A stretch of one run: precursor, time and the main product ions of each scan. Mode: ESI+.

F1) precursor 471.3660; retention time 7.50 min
```
117.0833  2
147.0806  2
164.1054  2
169.1590  2
184.1425  3
251.0516  2
270.1259  2
271.3182  2
310.0989  2
363.1686  3
454.0995  2
468.5412  3
469.3342  5
471.3672  100
```

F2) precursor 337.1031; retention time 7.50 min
```
85.0638  4
96.0120  4
97.0988  3
191.0598  4
199.9745  3
276.8837  3
303.7325  4
308.9008  3
321.3034  5
331.2162  15
335.1013  3
335.2054  3
335.2515  4
337.1039  100
```

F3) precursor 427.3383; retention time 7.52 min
```
99.1163  5
101.0592  3
107.9647  4
125.1328  3
170.1161  4
203.1313  6
287.1916  4
324.3223  5
335.2080  3
349.2020  3
365.1107  4
424.4896  6
425.2817  5
427.3403  100
```

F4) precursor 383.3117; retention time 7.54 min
```
82.9433  4
95.0831  3
115.0451  5
184.0704  4
230.2405  4
264.2518  4
331.2192  5
332.9587  3
344.9268  4
381.0046  4
381.1371  5
381.3413  7
381.4392  4
383.3149  100
```

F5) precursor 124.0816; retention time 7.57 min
```
83.0573  100
```

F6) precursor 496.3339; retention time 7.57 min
```
260.1979  5
270.3177  5
313.2781  6
494.5652  100
496.3291  10
```

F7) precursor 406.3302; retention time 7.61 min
```
122.8878  9
137.0884  6
157.0860  6
160.9209  9
184.0754  5
307.1633  7
327.2701  4
333.2676  7
360.3338  18
361.3510  7
365.2433  5
395.7474  8
404.3128  8
406.3348  100
```

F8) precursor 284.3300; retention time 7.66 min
```
85.1057  46
88.0733  48
93.0543  62
95.0870  100
117.0923  46
128.1072  46
135.1185  62
164.1010  46
216.9210  60
222.8802  48
236.8744  54
240.2336  65
243.1977  46
247.2311  100
```

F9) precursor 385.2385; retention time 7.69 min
```
137.0323  8
177.1203  9
179.1771  8
319.1259  10
338.3411  12
339.2382  9
339.3369  8
349.1716  8
364.7755  9
383.1755  8
383.2717  10
383.3174  13
383.4470  17
385.2363  100
```

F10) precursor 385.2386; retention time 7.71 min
```
97.0995  7
100.0756  7
122.0233  8
125.0629  11
147.1165  7
175.1336  7
297.0872  10
311.2659  7
338.3413  13
369.3951  10
383.2742  15
383.3195  21
383.4432  11
385.2364  100
```

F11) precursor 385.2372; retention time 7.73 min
```
114.0931  5
123.1159  5
137.1163  7
182.1508  5
313.1361  6
324.3235  10
339.3366  5
340.3282  5
345.2900  6
379.9872  5
383.1587  5
383.2458  5
383.2802  8
385.2363  100
```

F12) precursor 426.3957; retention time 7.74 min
```
121.0997  5
138.1273  13
166.1225  10
184.1343  40
185.1364  8
240.2715  10
242.2858  29
380.3974  4
408.3860  100
409.3872  37
410.3949  4
426.3983  54
```

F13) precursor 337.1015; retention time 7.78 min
```
82.9455  4
95.0166  4
166.0907  5
184.8895  3
195.0962  5
243.9187  6
247.2339  6
252.8467  3
275.0790  4
334.9047  3
335.1524  3
335.1938  6
335.2446  3
337.1051  100
```

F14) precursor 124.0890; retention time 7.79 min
```
83.0604  4
105.9540  2
115.9699  3
116.9714  2
124.0873  100
```

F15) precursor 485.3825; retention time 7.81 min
```
161.0770  5
197.1260  4
203.0553  5
260.0811  4
379.2497  4
385.2326  5
402.7407  4
421.2426  7
424.2078  4
425.3822  5
482.2682  6
483.3157  8
483.7973  5
485.3804  100
```

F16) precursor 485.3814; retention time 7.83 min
```
157.0945  8
167.0734  6
197.2012  7
211.0888  8
221.2142  7
255.0003  8
258.9711  7
313.2690  12
343.1740  6
348.0171  7
395.9865  6
399.2465  7
483.3075  6
485.3833  100
```

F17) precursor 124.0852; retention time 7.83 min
```
123.0928  15
123.8375  4
123.9601  2
124.0387  2
124.0859  100
```

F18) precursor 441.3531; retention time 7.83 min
```
91.0508  4
104.1003  5
145.1034  5
195.1234  5
311.1560  3
353.1373  4
359.2581  5
379.7204  5
406.3912  5
437.8000  5
438.4999  13
438.8116  7
439.3102  5
441.3564  100
```

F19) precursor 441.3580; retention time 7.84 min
```
102.0679  3
115.0750  3
153.0190  3
173.1290  3
197.0791  4
217.1473  7
423.3896  4
425.2599  3
433.3191  4
439.1975  3
439.2639  5
439.3434  4
439.5145  5
441.3549  100
```

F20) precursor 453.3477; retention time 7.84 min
```
158.1468  13
243.1066  10
331.2214  10
341.3227  10
346.7583  8
355.1559  8
383.0233  8
424.1317  11
434.3864  11
436.4045  17
443.1335  14
451.2695  10
451.3188  10
453.3459  100
```

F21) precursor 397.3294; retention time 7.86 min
```
113.0590  4
149.0351  4
150.0596  4
173.1394  5
199.0697  5
243.1998  5
269.7975  5
280.1115  4
296.2962  28
297.3067  7
338.2228  4
357.1497  4
366.7670  4
397.3298  100
```

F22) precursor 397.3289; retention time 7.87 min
```
80.9487  5
109.1023  5
230.0430  7
272.9232  5
296.2657  5
296.2985  10
297.3019  5
330.2159  6
357.1122  5
363.3482  5
378.2426  7
395.3678  8
395.4201  6
397.3273  100
```

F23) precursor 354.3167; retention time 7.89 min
```
75.0276  12
95.0872  6
113.0217  8
117.0731  10
131.0893  13
135.0829  7
288.9251  5
295.2945  6
313.2908  15
314.3001  9
331.3025  100
332.3058  13
349.3131  21
354.3165  62
```

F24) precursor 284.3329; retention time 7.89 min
```
86.0606  3
129.0653  2
137.1342  3
173.0323  3
180.0411  2
208.8789  6
213.1070  3
215.0908  2
217.0801  2
224.2109  4
247.2348  2
259.8778  2
284.3320  100
```

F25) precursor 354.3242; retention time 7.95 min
```
75.0266  16
77.0055  25
87.0522  11
95.0160  35
107.0545  13
113.0249  10
117.0711  22
131.0899  20
313.2950  29
331.2404  13
331.3048  100
332.3082  30
333.3112  11
349.3120  16
```

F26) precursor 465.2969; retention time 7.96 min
```
123.0393  13
135.1194  14
179.1355  13
295.1417  14
325.1385  18
349.9803  13
366.3355  13
385.2953  22
429.3277  16
435.2521  18
462.3513  15
463.2956  16
463.7852  16
465.2953  100
```

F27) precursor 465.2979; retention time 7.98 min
```
90.9753  61
113.0585  54
131.0067  100
249.1024  68
283.2675  54
299.1342  54
302.3241  71
311.8097  56
317.2392  59
383.3132  61
402.2747  71
462.3848  63
463.2856  54
465.2921  85
```

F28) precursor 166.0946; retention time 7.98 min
```
123.0966  7
124.0867  58
125.0818  9
139.1181  4
143.9975  4
148.0870  9
150.0856  6
164.1009  6
166.0954  100
```

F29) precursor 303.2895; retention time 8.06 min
```
80.0465  56
87.1035  83
130.0878  58
139.0164  81
139.1148  72
143.0857  92
151.1255  58
197.1122  58
224.9224  100
240.2220  81
242.8487  53
285.2885  64
287.2693  67
299.8840  78
```

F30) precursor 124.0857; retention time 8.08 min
```
83.0621  4
124.0867  100
```

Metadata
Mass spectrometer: impact
Study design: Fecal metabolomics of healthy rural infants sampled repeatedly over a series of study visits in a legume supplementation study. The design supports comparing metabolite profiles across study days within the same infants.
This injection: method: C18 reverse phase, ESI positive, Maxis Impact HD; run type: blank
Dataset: Malawi Legume Study
